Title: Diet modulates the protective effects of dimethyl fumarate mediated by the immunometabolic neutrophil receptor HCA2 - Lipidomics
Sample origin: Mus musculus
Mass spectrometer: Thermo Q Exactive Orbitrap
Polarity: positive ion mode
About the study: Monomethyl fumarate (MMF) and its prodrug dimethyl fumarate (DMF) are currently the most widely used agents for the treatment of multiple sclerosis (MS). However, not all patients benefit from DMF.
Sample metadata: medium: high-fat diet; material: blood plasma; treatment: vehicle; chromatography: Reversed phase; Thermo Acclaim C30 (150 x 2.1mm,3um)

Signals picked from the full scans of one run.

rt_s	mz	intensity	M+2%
904	769.6570	7.4e5	-
904	1271.9815	7.3e5	-
904	1217.4798	7.3e5	-
904	891.6582	7.1e5	-
904	787.7669	6.6e5	-
904	576.5703	6.6e5	-
904	1690.3158	5.7e5	70
904	1249.9808	5.1e5	-
904	771.6419	4.2e5	-
904	897.5890	4.0e5	-
904	1668.2668	3.9e5	-
904	962.6168	3.9e5	-
904	846.7178	3.6e5	-
904	837.6184	2.9e5	-
907	1596.3115	8.5e6	51
907	877.6380	8.1e6	18
907	641.5866	4.6e6	11
907	756.5904	3.4e6	-
907	804.5865	3.1e6	-
907	1574.3294	2.6e6	66
907	842.6630	2.3e6	18
907	1569.2692	1.9e6	62
907	945.6259	1.7e6	18
907	825.6217	1.6e6	19
907	894.6284	1.3e6	-
907	1202.9825	1.1e6	-
907	750.5760	1.1e6	-
907	810.1529	1.1e6	-
907	1013.6124	1.1e6	20
907	1591.2490	1.1e6	-
907	1665.3031	1.0e6	-
907	1237.4760	9.9e5	-
907	1613.2297	9.3e5	-
907	870.6344	6.7e5	-
907	1081.5997	6.2e5	-
907	867.6090	5.8e5	44
907	778.5739	5.1e5	-
907	1305.4644	3.3e5	-
907	1459.2210	2.4e5	-
907	1095.6191	2.4e5	-
907	571.5510	2.4e5	-
910	822.6326	4.2e6	-
910	839.7002	2.1e6	16
910	1455.2572	1.2e6	-
910	826.5685	1.2e6	-
910	861.6835	5.7e5	-
910	894.5582	5.3e5	-
910	1634.3042	4.2e5	-
910	833.5848	3.7e5	-
910	862.6719	3.0e5	-
910	962.5459	2.7e5	-
910	1003.5839	2.1e5	-
913	630.6187	8.0e6	10
913	811.6858	6.2e6	-
913	1619.3280	5.1e6	67
913	668.5955	4.8e6	11
913	892.6800	3.8e6	17
913	628.6031	2.6e6	-
913	1642.3399	1.7e6	62
913	852.6827	1.6e6	-
913	646.6132	1.4e6	-
913	612.6080	1.2e6	-
913	914.6619	7.5e5	-
913	1632.3137	6.4e5	-
913	1012.7352	5.9e5	-
913	648.6281	4.2e5	-
913	1688.3165	3.0e5	-
913	1657.3138	2.4e5	-
916	900.6503	5.6e5	-
916	832.6300	4.7e5	-
916	1195.8417	3.8e5	-
916	890.6214	3.5e5	-
916	1149.5902	2.8e5	-
916	693.5430	2.8e5	-
916	774.6018	1.9e5	-
918	1217.8250	3.7e5	-
918	680.5837	2.2e5	-
918	820.6597	1.9e5	-
920	996.7434	9.6e5	26
925	758.6072	6.5e6	12
925	604.6032	6.1e6	11
925	529.4621	3.8e6	8
925	671.5229	2.7e6	11
925	617.5874	2.1e6	11
925	1590.3101	2.1e6	57
925	666.5676	1.8e6	-
925	642.5802	1.6e6	11
925	780.5895	1.5e6	-
925	569.4545	1.0e6	-
925	586.5927	1.0e6	-
925	802.5715	8.5e5	-
925	828.5880	7.5e5	-
925	545.4569	7.2e5	-
925	874.6327	6.6e5	21
925	473.3992	5.7e5	-
925	555.5815	4.3e5	-
925	1010.6114	4.1e5	-
925	622.6139	3.8e5	-
925	850.5722	3.5e5	-
925	620.5979	3.5e5	-
925	870.5580	3.4e5	-
925	938.5463	2.6e5	-
925	665.5893	2.3e5	-
925	264.2684	2.2e5	-
925	1078.5993	2.1e5	-
925	864.6073	1.9e5	-
927	866.6639	7.9e6	-
927	970.7271	3.4e6	21
927	1619.3287	1.6e6	-
927	888.6465	1.4e6	-
927	602.5879	6.2e5	-
927	1622.3408	6.1e5	-
927	654.6403	5.7e5	-
927	992.7093	5.4e5	-
927	820.6212	3.1e5	-
927	918.6981	2.5e5	-
927	891.6232	2.4e5	-
927	1014.6932	1.8e5	-
927	1024.6250	1.7e5	-
931	850.6689	5.4e6	-
931	906.2604	3.8e6	77
931	903.6558	3.3e6	21
931	872.6513	9.2e5	-
931	669.6205	4.6e5	-
931	956.6330	2.8e5	-
931	562.5203	2.5e5	-
931	695.5593	1.8e5	-
931	886.6692	1.8e5	-
931	961.6140	1.8e5	-
931	631.5284	1.8e5	-
931	885.6701	1.7e5	-
933	971.6445	9.7e5	26
933	864.6856	7.7e5	-
933	1039.6311	7.0e5	27
933	920.6453	4.9e5	-
933	1107.6190	4.4e5	32
933	1175.6063	2.8e5	-
933	893.6266	2.7e5	-
933	813.7506	2.6e5	-
933	988.6319	2.2e5	-
933	1053.6479	2.0e5	-
933	762.6387	2.0e5	-
933	985.6597	2.0e5	32
935	900.6860	3.7e5	-
935	1163.7523	1.7e5	-
937	758.6426	3.9e5	-
937	721.5753	3.2e5	-
937	551.4447	2.4e5	-
937	854.6940	2.1e5	-
939	1498.9387	5.9e5	42
939	1079.9005	5.8e5	36
939	685.4376	4.1e5	-
939	794.6080	3.5e5	-
939	1520.9212	3.5e5	40
939	1515.9655	2.5e5	42
939	618.5815	2.0e5	-
939	647.4040	1.8e5	-
939	1339.8862	1.7e5	37
940	750.4095	8.2e5	49
940	1355.8334	3.9e5	102
942	688.6235	1.4e6	11
942	666.6414	1.1e6	11
944	808.6237	2.4e6	9
944	593.6000	9.1e5	10
944	864.6471	8.4e5	-
944	849.6853	8.1e5	-
944	830.6051	5.4e5	-
944	615.5817	4.9e5	-
944	946.7293	4.5e5	-
944	667.6049	4.3e5	-
944	852.5887	3.5e5	18
944	917.6731	3.3e5	-
947	842.6651	6.6e6	17
947	827.7030	3.9e6	15
947	789.6865	3.6e6	13
947	832.6658	1.8e6	28
947	656.5974	1.1e6	9
947	972.7451	1.0e6	22
947	811.6672	7.6e5	-
947	784.6247	5.4e5	-
947	792.6729	4.8e5	17
947	752.6216	4.5e5	21
947	810.6865	4.0e5	-
947	992.7642	3.2e5	-
947	932.6353	2.8e5	16
947	630.6203	2.8e5	-
947	1014.7492	2.1e5	-
947	879.6561	1.8e5	-
949	616.6052	4.0e5	-
949	634.6153	2.8e5	-
949	648.6299	2.0e5	-
949	593.4558	1.8e5	-
950	705.5020	4.6e5	-
950	727.4847	2.9e5	-
950	858.6394	2.4e5	-
950	796.6686	2.3e5	-
952	619.6034	2.6e5	-
953	662.6069	2.6e6	12
953	640.6249	2.3e6	12
953	622.6141	4.0e5	-
953	894.6985	2.8e5	24
956	840.6827	3.7e5	-
958	833.7099	3.3e6	15
958	804.6486	1.2e6	-
958	855.6924	1.0e6	10
958	684.6503	8.1e5	-
958	746.6069	7.7e5	-
958	846.7054	7.6e5	17
958	902.7010	7.1e5	-
958	1109.6333	3.6e5	-
958	949.6125	3.2e5	-
958	836.6175	3.1e5	-
958	780.6714	2.7e5	-
958	924.6832	2.3e5	-
958	826.6293	2.3e5	-
958	889.6896	2.0e5	-
958	923.6783	1.9e5	-
958	624.6297	1.7e5	-
958	768.5898	1.7e5	-
960	891.6543	5.9e6	14
960	959.6419	1.7e6	16
960	1027.6297	1.1e6	17
960	1624.3428	8.8e5	55
960	630.5798	8.4e5	-
960	908.6443	8.3e5	12
960	874.6673	8.1e5	-
960	1095.6179	7.8e5	21
960	839.6384	6.1e5	19
960	996.7413	5.8e5	-
960	905.6694	4.9e5	-
960	881.6253	4.9e5	45
960	1163.6061	4.8e5	23
960	824.1680	4.2e5	-
960	1463.2854	4.0e5	-
960	796.6234	3.9e5	-
960	764.5923	3.8e5	-
960	590.5872	3.7e5	-
960	808.6618	3.6e5	-
960	830.6634	3.5e5	-
960	1041.6451	3.2e5	20
960	973.6577	3.0e5	-
960	898.6664	2.4e5	-
960	1602.3560	2.4e5	-
960	783.6737	2.2e5	-
960	1017.6004	2.2e5	41
960	860.7336	2.1e5	-
960	1177.8302	1.9e5	-
960	1085.5870	1.7e5	59
963	853.6887	1.7e6	-
963	876.6843	1.4e6	-
963	904.7154	6.8e5	-
963	948.7423	5.4e5	-
963	517.4614	3.8e5	-
963	976.6305	3.2e5	-
963	1044.6187	2.6e5	-
963	964.7368	2.4e5	-
963	801.5855	2.4e5	-
963	1112.6061	2.3e5	-
963	1443.4007	2.2e5	61
963	1177.6210	2.0e5	-
964	1231.5928	2.8e5	-
964	923.5922	2.0e5	-
964	771.6130	1.7e5	-
967	829.2668	3.8e5	75
969	832.7023	2.1e5	-
972	810.6383	3.1e6	12
972	832.6204	8.0e5	-
972	669.6190	6.4e5	-
972	854.6019	5.7e5	-
972	922.5889	2.1e5	-
972	990.5782	2.0e5	-
974	780.6729	4.7e6	14
974	798.6840	4.0e6	16
974	618.6193	2.1e6	9
974	834.6380	1.4e6	29
974	888.6503	3.3e5	23
974	600.6088	2.9e5	-
974	856.6196	2.7e5	-
974	772.6217	2.2e5	-
974	1024.6274	1.9e5	-
974	1619.3426	1.8e5	-
976	850.6690	1.6e6	-
976	619.5282	1.4e6	-
976	671.5597	1.4e6	12
976	656.5971	9.4e5	11
976	668.6563	9.1e5	-
976	830.7093	8.5e5	-
976	758.6077	6.0e5	-
976	631.5667	3.6e5	-
976	998.7600	3.3e5	-
976	616.6040	3.3e5	-
976	666.6046	2.6e5	-
976	579.5357	2.4e5	-
976	872.6530	1.9e5	-
976	650.6458	1.8e5	-
976	878.6057	1.8e5	-
976	634.6143	1.7e5	-
978	880.6779	6.7e5	29
980	645.5445	4.3e6	9
980	605.5517	9.7e5	8
980	640.5893	6.2e5	12
980	661.5401	3.7e5	10
982	878.7014	4.0e6	-
982	776.6547	1.6e6	15
982	900.6834	4.7e5	-
982	798.6376	2.1e5	-
982	786.6386	2.1e5	-
983	577.5182	1.9e5	-
985	581.4915	5.9e5	-
985	980.2807	3.6e5	81
985	597.4655	2.8e5	-
985	603.5340	2.4e5	-
985	503.4466	1.7e5	-
987	808.6230	1.6e6	-
987	576.5361	1.0e6	-
987	880.7120	4.6e5	-
987	830.6045	4.4e5	-
987	852.5884	3.2e5	-
987	974.7529	3.1e5	20
987	734.6066	3.1e5	-
987	996.7342	2.7e5	-
987	580.6039	1.9e5	-
989	802.6670	4.4e6	13
989	836.6531	9.8e5	-
989	825.6539	3.1e5	-
989	858.6353	2.1e5	-
991	648.6295	7.0e6	11
991	1318.2342	3.5e6	45
991	612.6082	1.5e6	10
991	841.7170	1.2e6	16
991	686.5848	7.2e5	13
991	707.6791	4.3e5	-
991	706.6822	3.5e5	-
991	1022.7586	2.7e5	-
991	863.6990	2.1e5	-
991	600.6076	2.1e5	-
993	760.6217	1.9e6	11
993	856.6753	1.1e6	-
993	619.6025	6.5e5	14
993	782.6041	5.8e5	-
993	810.6822	5.6e5	-
993	804.5865	4.1e5	-
993	1397.1720	3.3e5	-
993	872.5735	2.0e5	68
993	660.5913	1.9e5	-
993	935.7313	1.8e5	-
993	687.5542	1.7e5	-
995	749.5483	2.7e6	15
995	744.5930	1.2e6	-
995	727.5662	1.0e6	19
995	803.7003	9.2e5	17
995	765.5222	2.3e5	-
997	942.6536	2.0e5	-
998	676.6205	1.3e6	-
998	858.6864	2.1e5	-
1001	852.6831	8.3e6	-
1001	622.6121	5.7e6	13
1001	810.6372	2.6e6	29
1001	1266.1980	2.5e6	-
1001	874.6649	1.9e6	-
1001	654.6390	1.8e6	-
1001	870.6929	1.6e6	11
1001	586.5904	1.6e6	-
1001	713.5682	1.4e6	-
1001	708.6123	1.1e6	-
1001	824.6492	5.8e5	-
1001	1000.7688	5.6e5	-
1001	784.6199	5.5e5	-
1001	832.6165	4.6e5	-
1001	832.5816	4.4e5	-
1001	918.6899	4.0e5	-
1001	660.5667	3.9e5	-
1001	920.7078	3.7e5	-
1001	1336.1785	3.6e5	-
1001	892.6743	2.7e5	-
1001	264.2678	2.7e5	-
1004	1652.3713	1.0e7	65
1004	1459.2847	5.5e6	-
1004	1630.3891	3.7e6	52
1004	973.6555	3.7e6	19
1004	818.6622	2.5e6	12
1004	1041.6431	2.3e6	19
1004	1245.0258	2.0e6	-
1004	838.1820	1.9e6	-
1004	1109.6303	1.6e6	24
1004	778.6066	1.4e6	-
1004	853.6522	1.3e6	38
1004	1720.3579	1.3e6	-
1004	1279.0197	1.3e6	-
1004	919.6851	1.2e6	-
1004	895.6386	1.0e6	42
1004	1024.7695	7.9e5	23
1004	1313.0129	7.8e5	-
1004	1288.5194	7.6e5	-
1004	1177.6181	7.5e5	38
1004	987.6719	6.7e5	-
1004	990.6461	6.2e5	-
1004	872.1754	6.0e5	-
1004	797.6908	5.7e5	-
1004	1381.5031	5.3e5	-
